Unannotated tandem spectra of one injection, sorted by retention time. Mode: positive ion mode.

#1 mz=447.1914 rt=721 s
219.102 100
181.085 77
358.140 38
231.101 32
204.078 26
359.145 15
81.033 15
249.111 15
220.105 14
380.164 13
411.177 12
261.111 11
233.116 11
182.089 10
205.083 8
202.098 7
166.061 7
371.149 7
207.101 6
232.104 6
365.138 5
343.119 5
399.175 5
368.160 5
328.127 4
188.082 4
279.122 4
221.108 3
344.123 3
384.156 3
209.079 3
412.182 3
381.163 3
369.164 3
396.155 3
336.137 3

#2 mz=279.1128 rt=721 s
204.076 100
219.100 62
188.084 50
231.104 44
189.055 19
145.066 15
189.088 15
220.101 15
205.081 13
232.103 12
218.089 10
159.088 10
217.083 7
198.060 5
216.077 5
218.128 5
202.102 5
181.088 4
259.102 4
201.073 4
187.078 4
173.054 4
146.079 3
229.088 3

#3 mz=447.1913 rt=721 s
219.101 100
181.086 85
358.140 48
231.101 36
204.077 27
249.111 17
359.144 16
380.160 15
220.104 14
261.111 13
81.033 13
411.180 12
233.117 11
182.089 8
343.117 7
371.151 7
207.101 7
205.084 7
202.098 6
166.063 6
365.137 5
328.128 5
368.162 5
232.105 5
399.176 5
279.123 4
381.160 4
384.157 4
396.156 4
188.083 4
209.080 3
344.126 3
412.185 3
336.136 3
221.081 3
429.188 3

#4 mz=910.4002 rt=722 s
279.123 100
447.201 82
429.189 60
448.205 21
249.112 18
280.125 17
219.102 16
430.194 14
449.205 4
261.109 3
431.196 3
181.090 3
411.178 3
250.119 2
358.148 2

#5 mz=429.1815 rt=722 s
181.086 100
219.102 54
358.140 45
380.162 44
328.131 39
231.101 35
365.142 33
359.148 29
411.179 25
221.081 21
381.149 20
233.117 19
368.159 19
344.124 17
209.079 16
261.110 16
166.062 15
371.147 13
396.154 13
384.157 12
366.139 11
182.090 11
329.129 11
195.099 11
202.097 10
343.116 9
360.150 9
220.105 9
178.062 8
385.158 8
349.138 8
399.180 8
232.101 7
369.161 7
336.131 7
204.079 7

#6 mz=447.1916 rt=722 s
219.101 100
181.086 86
358.141 51
231.101 33
204.078 22
249.112 16
359.144 16
380.160 16
81.033 16
261.111 14
220.105 13
411.179 13
233.115 12
182.089 10
207.101 7
343.116 7
205.084 7
371.148 7
202.098 7
166.063 6
365.141 5
368.160 5
232.104 5
399.179 4
279.123 4
328.130 4
381.162 4
384.157 4
412.183 4
344.121 4
188.083 4
209.080 3
396.156 3
221.112 3
221.086 3
429.188 3

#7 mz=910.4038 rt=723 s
279.122 100
447.200 77
429.192 61
448.202 23
249.112 16
430.191 16
280.126 14
219.102 12
261.111 5
181.084 4
449.213 4
220.104 4
411.182 3
464.230 3
358.137 2
250.117 2
399.175 2

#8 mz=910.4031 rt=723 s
279.122 100
447.200 78
429.190 62
249.111 20
448.201 19
430.193 18
280.126 17
219.102 15
411.186 4
358.134 4
449.208 3
181.085 3
261.110 3
263.095 3
264.087 3
231.101 2
169.084 2

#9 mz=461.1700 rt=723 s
181.086 100
263.090 88
219.101 57
204.078 35
81.034 35
231.100 35
249.113 23
275.093 21
359.148 17
264.095 15
188.086 14
247.092 10
232.068 9
245.078 9
207.099 9
328.125 9
205.083 8
195.064 8
220.106 7
182.090 7
232.100 7
413.160 7
329.130 6
368.156 6
358.143 6
189.090 6
169.087 6
248.067 6
293.109 5
265.104 5
411.170 5
233.085 4
218.087 4
425.157 4
166.062 3
366.143 3

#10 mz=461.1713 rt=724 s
181.086 100
263.090 97
81.033 54
219.101 52
204.079 48
231.101 27
275.092 25
359.145 22
249.111 22
188.082 20
264.096 16
195.067 15
328.131 13
205.082 12
182.091 11
293.105 8
220.102 8
232.102 7
247.096 7
385.161 7
245.082 6
413.150 6
207.099 6
232.070 6
265.108 5
358.148 5
233.113 5
354.152 5
425.162 5
367.151 5
344.131 5
276.098 5
411.176 5
384.156 4
414.165 4
216.078 4

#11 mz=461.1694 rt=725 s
181.086 100
263.090 92
204.078 54
219.101 48
81.033 46
231.100 28
275.090 27
359.147 22
188.085 20
249.110 17
264.094 16
328.128 14
205.081 13
195.064 13
245.076 11
293.101 10
232.072 10
247.096 10
413.160 9
220.103 7
189.089 7
385.160 7
182.090 6
248.071 6
265.102 6
358.140 5
169.086 5
166.064 5
368.157 5
207.104 5
344.125 4
443.179 4
276.094 4
82.034 4
354.152 4
329.135 4

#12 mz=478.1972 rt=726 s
263.091 100
181.084 48
219.103 36
249.112 36
81.034 34
275.094 27
264.092 20
231.097 19
204.085 19
265.111 11
359.144 10
195.062 10
276.096 10
293.100 10
413.162 9
220.101 8
385.171 8
368.160 7
182.091 7
325.222 6
400.181 6
250.118 6
159.113 6
169.084 6
196.065 6
215.080 6
251.169 6
245.075 6
267.179 5
166.072 5
83.063 5
205.089 5
231.136 5
328.123 5
201.149 5
232.113 5

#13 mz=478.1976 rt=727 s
263.091 100
181.083 74
249.110 38
204.078 31
219.100 31
275.088 26
81.032 25
231.095 22
264.091 21
293.101 17
205.084 10
413.155 10
443.223 9
195.067 8
443.178 8
385.197 7
188.083 6
250.109 6
217.115 6
207.111 6
173.150 6
313.189 6
245.103 6
247.099 6
197.086 5
232.121 5
294.110 5
82.049 5
368.172 5
182.117 5
246.169 5
182.089 5
229.125 5
328.131 5
386.186 5
425.238 5

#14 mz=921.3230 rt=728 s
263.090 100
461.180 65
169.085 26
293.098 22
359.152 18
264.095 15
275.087 14
181.080 9
443.162 9
462.183 9
276.095 7
521.370 6
444.171 6
275.133 5
170.093 5
169.163 5
265.088 5
359.239 5
279.196 4
429.178 4
514.067 4

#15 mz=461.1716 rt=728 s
181.086 100
263.092 99
81.033 56
204.077 52
219.100 48
275.089 29
231.101 24
188.082 24
249.114 16
195.063 15
264.095 14
359.147 14
182.087 14
232.072 10
205.082 10
245.084 10
385.168 9
293.102 9
328.128 9
247.098 8
248.068 7
169.087 7
189.089 7
368.155 7
207.101 7
265.100 6
221.117 6
413.157 6
220.106 6
354.145 5
276.094 5
82.038 4
232.109 4
328.187 3
344.120 3
176.083 3

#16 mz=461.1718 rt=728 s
181.085 100
263.091 97
81.033 51
204.078 46
219.101 40
231.102 30
249.110 25
275.092 21
188.083 15
359.148 12
264.093 11
247.097 11
245.082 10
205.087 10
328.128 9
232.073 9
195.066 8
293.095 8
368.156 7
413.162 6
182.092 6
82.036 5
443.164 5
233.073 5
248.065 5
220.107 5
276.091 5
265.110 4
207.103 4
425.173 4
344.127 4
189.085 4
385.165 4
169.084 4
246.085 4
354.141 4

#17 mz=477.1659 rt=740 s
293.104 100
235.097 23
294.111 17
195.062 11
293.197 7
197.081 6
175.155 6
295.113 6
204.079 5
201.175 4
165.094 4
170.059 4

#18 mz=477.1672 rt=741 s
293.100 100
294.100 21
235.094 20
195.065 13
197.083 7
263.086 6
236.096 5
175.986 5
249.112 4
264.154 4
239.152 4
182.054 3
264.101 3
181.092 3
198.088 3
176.223 3

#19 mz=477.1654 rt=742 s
293.101 100
235.097 37
294.109 27
195.068 18
197.083 14
207.106 6
236.109 6
275.180 6
263.105 5
219.105 5
205.180 5
362.102 5
413.125 5
153.056 5
233.153 5
204.078 4
179.118 4

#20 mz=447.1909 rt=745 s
219.102 100
181.086 60
231.097 31
358.145 27
204.083 19
249.112 15
411.176 15
380.167 14
220.107 13
81.036 12
261.107 11
205.090 10
233.120 9
359.157 8
344.117 8
368.149 8
202.095 7
384.158 7
381.150 6
188.090 6
279.130 6
328.133 6
182.107 6
365.135 6
399.190 5
166.066 5
365.210 5
149.099 5
167.066 5
379.141 5
164.062 5
192.948 5
336.132 5

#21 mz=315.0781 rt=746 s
300.064 100
301.059 18
285.042 7
187.084 6
135.124 5
272.096 5
299.056 5
109.058 4

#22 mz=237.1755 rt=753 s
91.054 100
133.101 43
149.096 34
119.086 23
121.101 19
159.115 19
107.083 17
163.109 16
105.071 14
93.071 14
145.103 13
161.131 12
135.115 12
201.164 12
109.103 11
147.114 11
177.133 11
69.070 10
179.138 9
81.070 9
95.091 9
79.065 7
65.040 7
87.080 6
146.131 6
92.059 6
219.165 6
67.053 5
204.196 5
189.167 5
71.047 5
82.070 5
123.074 5

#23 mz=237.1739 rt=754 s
91.054 100
133.101 49
149.097 25
121.102 18
107.084 16
105.069 14
119.089 14
161.134 13
79.052 12
135.116 12
163.110 10
219.173 10
95.089 9
201.155 9
150.099 8
207.172 8
92.057 8
69.069 8
93.069 8
159.119 8
201.186 7
111.081 7
131.085 7
81.071 7
87.081 6
109.104 6
125.096 6
134.107 5
177.125 5
108.118 5
67.054 5
157.103 5
178.157 5
189.159 5
123.082 5
145.096 4

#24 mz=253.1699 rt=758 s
207.173 100
219.172 23
161.133 20
133.101 18
235.166 16
109.100 16
189.160 16
123.115 16
119.086 15
121.102 13
208.178 12
107.086 11
83.085 11
147.116 11
105.069 10
149.132 10
95.086 10
237.179 10
179.139 9
151.113 7
69.069 7
201.165 7
99.082 6
163.114 6
165.091 6
175.158 6
135.121 6
217.156 5
145.097 5
173.133 5
193.154 5
69.035 5
179.180 5
177.132 5
97.062 5
91.053 4

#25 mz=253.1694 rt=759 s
207.173 100
235.168 28
161.131 28
219.174 21
109.101 20
123.116 18
121.100 16
133.102 16
189.166 15
208.177 15
107.088 14
95.086 14
119.084 12
149.134 11
135.116 10
175.148 9
81.069 8
93.069 8
159.120 8
97.068 8
69.069 7
237.182 7
147.117 7
179.138 6
217.160 6
105.069 6
193.157 6
201.163 6
236.171 6
83.084 5
151.117 5
157.104 5
179.180 5
162.142 5
123.084 5
220.180 5

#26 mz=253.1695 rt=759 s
207.174 100
161.133 33
219.173 30
235.167 21
208.174 18
109.103 18
123.115 17
133.103 16
189.164 15
149.132 12
107.084 11
119.084 11
179.146 10
147.117 10
105.069 9
217.162 8
179.178 8
97.066 8
69.069 7
121.104 7
135.117 7
159.118 6
93.071 6
201.169 6
175.146 6
191.183 6
83.085 5
71.050 5
237.181 5
81.071 5
220.177 5
236.171 5
163.114 5
137.095 5
95.087 5
149.096 4

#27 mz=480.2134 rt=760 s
251.127 100
220.106 24
233.116 19
252.133 18
83.048 14
221.108 12
207.108 10
195.059 9
181.089 8
234.115 6
147.106 5
202.140 5
189.167 4

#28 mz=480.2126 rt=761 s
251.127 100
252.133 19
195.065 17
233.115 16
83.050 15
220.116 10
181.086 7
202.103 5
234.125 5
126.042 4
203.076 4
207.099 4

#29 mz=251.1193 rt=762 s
207.174 100
133.100 21
109.100 21
235.170 17
69.068 15
107.086 13
189.163 13
189.093 13
119.086 12
147.118 12
121.101 10
105.069 10
175.148 9
123.116 9
135.119 8
149.130 8
95.085 8
161.135 7
81.069 7
179.177 7
83.082 7
93.068 6
203.071 6
97.064 5
201.166 5
219.173 5
91.049 5
67.055 5
191.182 5
111.082 5
95.046 5
191.066 5
217.154 5
71.044 5
190.087 4
165.086 4

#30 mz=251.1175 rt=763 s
207.174 100
109.103 23
189.160 20
133.103 19
69.070 17
235.181 16
149.140 14
189.096 14
119.088 13
161.135 13
121.104 12
107.084 12
123.115 11
135.114 9
151.112 9
219.172 9
91.070 8
173.140 8
95.086 8
193.157 8
220.108 8
105.069 8
131.081 7
153.099 7
147.077 7
123.041 7
147.118 7
97.063 6
179.182 6
175.146 6
203.088 6
157.075 6
163.108 6
193.101 6
81.069 6
217.158 5

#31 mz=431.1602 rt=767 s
165.054 100
203.069 94
181.086 77
219.101 71
342.108 48
204.076 35
215.072 34
231.102 26
364.128 26
395.150 24
383.144 19
343.110 18
365.135 17
233.082 15
217.085 15
81.034 15
166.059 14
352.133 13
220.100 13
232.102 11
261.112 10
191.071 10
355.109 10
353.134 9
202.095 9
187.076 9
327.078 9
173.058 9
216.082 9
205.084 9
355.153 8
312.102 8
380.125 8
175.077 8
396.151 8
182.091 8

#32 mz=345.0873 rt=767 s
330.073 100
312.064 64
329.064 57
287.055 40
281.041 36
315.048 31
313.067 18
331.075 15
284.067 8
300.062 7
282.049 6
316.050 6
311.058 5
288.063 5
253.047 3
283.059 3
299.056 3
301.068 3
285.075 3
169.012 2

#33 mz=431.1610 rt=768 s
165.055 100
219.101 77
181.085 74
203.070 73
342.107 44
215.071 29
204.077 27
231.102 22
395.147 21
364.131 20
166.058 18
343.113 17
383.149 16
81.032 16
220.104 13
249.110 13
352.132 13
217.083 13
233.107 12
261.111 11
365.132 11
355.122 10
207.100 9
205.084 9
368.130 9
175.074 8
413.168 7
202.102 6
218.095 6
173.060 6
181.047 6
380.123 6
245.081 6
312.102 6
384.154 5
327.087 5

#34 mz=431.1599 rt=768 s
165.053 100
203.069 86
181.086 67
219.102 65
342.109 54
204.075 31
215.070 29
231.100 28
395.149 20
364.131 19
81.033 19
343.114 18
233.111 18
383.145 16
261.111 15
166.060 14
352.129 12
205.086 12
220.107 9
217.086 9
312.097 9
182.088 9
207.102 9
355.119 8
245.083 8
368.122 8
175.074 7
380.128 7
173.055 7
249.113 6
396.147 6
327.084 6
191.073 6
328.099 6
351.121 6
365.137 6

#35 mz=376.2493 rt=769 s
302.186 100
292.200 69
209.127 64
293.191 47
303.193 27
208.153 16
210.136 16
107.081 14
147.121 12
358.270 12
193.119 11
294.189 11
111.075 11
127.054 11
187.069 11
293.333 11

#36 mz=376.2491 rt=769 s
302.185 100
292.200 65
293.188 59
303.180 27
209.131 23
294.189 19
358.243 15
275.206 11
210.127 10
275.177 9
370.083 8
125.068 7
193.132 7
218.123 7
245.107 6
359.250 6

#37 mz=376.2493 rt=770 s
302.183 100
292.201 61
293.186 60
209.135 32
303.193 25
275.176 12
294.190 10
219.107 10
358.253 9
275.219 7
358.299 7
210.125 6
125.073 6
208.141 6
276.176 5
218.128 5
175.089 5
211.163 5
159.120 5
248.200 4
359.258 4
163.174 4

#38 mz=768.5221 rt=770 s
376.256 100
393.283 56
377.254 30
394.285 27
377.332 8
395.278 4
695.583 4
376.417 4
740.336 3
165.066 3
329.160 3
749.412 3

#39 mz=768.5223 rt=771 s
376.259 100
393.286 79
377.259 20
394.293 17
378.268 3
395.292 3
653.391 3
123.090 3
251.120 3
721.818 2

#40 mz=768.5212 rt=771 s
376.260 100
393.285 74
377.262 24
394.284 23
378.267 3
395.281 3
738.717 2

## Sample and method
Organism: Eremophila punctata
Acquired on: micrOTOF-Q II
Phylogenetic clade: h12
Material: leaf extract
Setting: eremean
Title: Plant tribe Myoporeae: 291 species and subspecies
